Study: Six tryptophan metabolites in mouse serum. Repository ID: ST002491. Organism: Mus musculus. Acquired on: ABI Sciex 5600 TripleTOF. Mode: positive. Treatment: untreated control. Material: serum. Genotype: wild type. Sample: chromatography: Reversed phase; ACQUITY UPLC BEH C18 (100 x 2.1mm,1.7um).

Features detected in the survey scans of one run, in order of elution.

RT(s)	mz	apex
701	211.0939	1.8e2
701	935.0436	1.6e2
703	389.2170	1.3e3
703	484.3473	1.3e3
703	158.1537	1.1e3
703	371.2051	9.2e2
703	978.0490	7.5e2
703	409.2799	6.1e2
703	843.8909	5.3e2
703	878.5431	4.9e2
703	351.2350	4.3e2
703	860.6413	3.4e2
703	338.2203	2.9e2
703	241.1051	2.9e2
703	239.1623	2.6e2
708	528.3737	5.5e2
708	533.3297	4.5e2
708	511.3475	3.6e2
710	255.1587	1.9e3
710	237.1485	1.9e3
710	277.1414	1.5e3
710	223.1690	4.9e2
710	319.1594	4.0e2
710	915.5789	3.1e2
710	71.9288	2.0e2
713	572.4005	4.7e2
713	577.3549	4.3e2
713	827.8126	4.0e2
713	157.0837	3.6e2
713	896.6081	3.3e2
713	935.4650	3.3e2
713	337.2217	3.0e2
713	299.1841	2.8e2
713	525.3611	2.7e2
713	67.0217	2.5e2
713	384.2936	2.0e2
713	56.0115	1.8e2
715	447.2933	1.7e3
715	442.3377	1.4e3
715	915.7470	4.5e2
